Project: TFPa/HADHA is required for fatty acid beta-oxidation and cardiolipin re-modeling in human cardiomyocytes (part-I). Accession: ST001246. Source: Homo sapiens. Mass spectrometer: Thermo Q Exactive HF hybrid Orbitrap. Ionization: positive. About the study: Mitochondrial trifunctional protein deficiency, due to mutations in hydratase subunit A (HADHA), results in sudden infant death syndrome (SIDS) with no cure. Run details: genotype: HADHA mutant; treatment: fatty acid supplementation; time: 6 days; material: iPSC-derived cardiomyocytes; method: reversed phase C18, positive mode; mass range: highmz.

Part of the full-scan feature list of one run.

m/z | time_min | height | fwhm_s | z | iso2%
1608.8267 | 8.80 | 1.3e5 | 4 | 1 | -
1454.9176 | 8.80 | 1.1e5 | 4 | 2 | -
1383.3978 | 8.80 | 1.0e5 | 4 | 1 | 81
1528.4202 | 8.80 | 8.1e4 | 3 | - | -
1577.3434 | 8.80 | 7.4e4 | 3 | 1 | -
1563.8519 | 8.80 | 6.2e4 | 4 | - | -
1572.8815 | 8.80 | 6.0e4 | 3 | - | -
1635.8201 | 8.80 | 5.9e4 | 2 | - | -
1543.8549 | 8.80 | 5.9e4 | 4 | 1 | -
1664.7878 | 8.80 | 5.8e4 | 5 | 1 | -
1690.8006 | 8.80 | 5.6e4 | 4 | 1 | -
1537.8584 | 8.80 | 5.6e4 | 4 | 1 | -
1625.8915 | 8.80 | 5.1e4 | 4 | - | -
1387.3922 | 8.80 | 5.0e4 | 2 | - | -
1586.8766 | 8.80 | 4.5e4 | 4 | - | -
1496.3878 | 8.80 | 4.5e4 | 3 | - | -
1474.3972 | 8.80 | 4.5e4 | 4 | 1 | -
1655.8292 | 8.80 | 4.3e4 | 3 | - | -
1636.3072 | 8.80 | 4.3e4 | 3 | 1 | -
1593.8579 | 8.80 | 4.2e4 | 2 | - | -
1677.8026 | 8.80 | 3.9e4 | 3 | 1 | -
1584.8567 | 8.80 | 3.9e4 | 3 | - | -
1606.3193 | 8.80 | 3.8e4 | 3 | 1 | 110
1601.8063 | 8.80 | 3.7e4 | 2 | - | -
1721.7457 | 8.80 | 3.6e4 | 4 | 1 | -
1525.3940 | 8.80 | 3.6e4 | 4 | - | -
1671.8163 | 8.80 | 3.5e4 | 3 | 1 | 91
1645.3308 | 8.80 | 3.5e4 | 3 | 1 | -
1596.3330 | 8.80 | 3.4e4 | 3 | - | -
1602.3585 | 8.80 | 3.3e4 | 3 | 2 | -
1478.9160 | 8.81 | 3.2e5 | 4 | - | -
1578.8533 | 8.81 | 8.1e4 | 4 | 2 | -
1382.3980 | 8.81 | 5.3e4 | 4 | - | -
1512.4062 | 8.81 | 5.2e4 | 4 | - | -
1573.3730 | 8.81 | 5.1e4 | 4 | - | -
1612.8476 | 8.81 | 4.8e4 | 4 | - | -
1588.3465 | 8.81 | 4.6e4 | 4 | - | -
1485.3993 | 8.81 | 4.4e4 | 4 | - | -
1621.8341 | 8.81 | 3.9e4 | 3 | - | -
1538.3716 | 8.81 | 3.5e4 | 4 | 2 | -
1519.8797 | 8.82 | 1.9e5 | 3 | 2 | -
1494.0155 | 8.82 | 1.8e5 | 3 | - | -
1526.3763 | 8.82 | 4.2e4 | 3 | 1 | -
1616.3630 | 8.82 | 3.7e4 | 4 | - | -
1619.3294 | 8.82 | 3.5e4 | 4 | - | -
1979.8800 | 8.82 | 3.5e4 | 2 | - | -
1713.7952 | 8.82 | 3.3e4 | 3 | - | -
1476.4105 | 8.82 | 1.1e5 | 3 | - | -
1465.4179 | 8.82 | 7.5e4 | 3 | - | -
1454.4198 | 8.82 | 3.6e4 | 4 | - | -
1560.8788 | 8.82 | 3.5e4 | 4 | - | -
1556.3589 | 8.82 | 3.5e4 | 3 | - | -
1586.3757 | 8.82 | 3.3e4 | 5 | - | -
1519.3857 | 8.83 | 2.3e5 | 3 | 1 | -
1550.8747 | 8.83 | 2.2e5 | 5 | 1 | -
1483.8891 | 8.83 | 1.8e5 | 4 | 1 | 47
1607.8240 | 8.83 | 1.8e5 | 4 | - | -
1549.3705 | 8.83 | 1.6e5 | 4 | 1 | 27
1515.4207 | 8.83 | 1.5e5 | 5 | - | -
1605.8240 | 8.83 | 1.4e5 | 4 | - | -
1577.8530 | 8.83 | 7.5e4 | 5 | - | -
1546.3669 | 8.83 | 7.1e4 | 3 | - | -
1663.7839 | 8.83 | 6.9e4 | 4 | - | -
1615.8552 | 8.83 | 6.5e4 | 5 | 1 | -
1630.8334 | 8.83 | 4.8e4 | 5 | - | -
1386.3940 | 8.83 | 4.6e4 | 4 | - | -
1649.8172 | 8.83 | 4.3e4 | 4 | 1 | 83
1582.8469 | 8.83 | 3.6e4 | 3 | 2 | -
1527.0878 | 8.83 | 3.4e4 | 3 | - | -
1517.0201 | 8.83 | 4.1e5 | 7 | - | -
1461.9117 | 8.83 | 1.8e5 | 5 | 1 | -
1557.9074 | 8.83 | 1.3e5 | 5 | 1 | -
1487.4025 | 8.83 | 1.1e5 | 4 | 1 | -
1587.8724 | 8.83 | 9.5e4 | 4 | 1 | 74
1544.3999 | 8.83 | 7.0e4 | 4 | - | -
1484.3850 | 8.83 | 6.9e4 | 1 | 2 | -
1558.3939 | 8.83 | 6.7e4 | 4 | 2 | -
1620.8490 | 8.83 | 6.3e4 | 4 | - | -
1611.8482 | 8.83 | 6.0e4 | 4 | - | -
1503.0109 | 8.83 | 5.7e4 | 4 | - | -
1675.8186 | 8.83 | 5.6e4 | 4 | - | -
1692.8062 | 8.83 | 5.4e4 | 4 | - | -
1498.3978 | 8.83 | 5.3e4 | 4 | - | -
1603.3480 | 8.83 | 4.9e4 | 4 | - | -
1621.3406 | 8.83 | 4.7e4 | 4 | - | -
1670.8032 | 8.83 | 4.7e4 | 4 | - | -
1537.3764 | 8.83 | 4.6e4 | 5 | - | -
1605.3571 | 8.83 | 4.1e4 | 2 | - | -
1619.8567 | 8.83 | 3.9e4 | 4 | - | -
1554.3672 | 8.83 | 3.9e4 | 3 | - | -
1617.3396 | 8.83 | 3.5e4 | 3 | 2 | -
1635.3096 | 8.83 | 3.4e4 | 4 | - | -
1634.8440 | 8.84 | 7.9e4 | 5 | - | -
1569.8673 | 8.84 | 7.7e4 | 2 | 1 | -
1591.8628 | 8.84 | 7.7e4 | 4 | 1 | -
1528.8965 | 8.84 | 5.7e4 | 2 | - | -
1508.8932 | 8.84 | 5.1e4 | 4 | - | -
1592.3586 | 8.84 | 4.9e4 | 2 | 2 | -
1559.3733 | 8.84 | 4.4e4 | 1 | - | -
1555.8695 | 8.84 | 4.1e4 | 2 | 1 | -
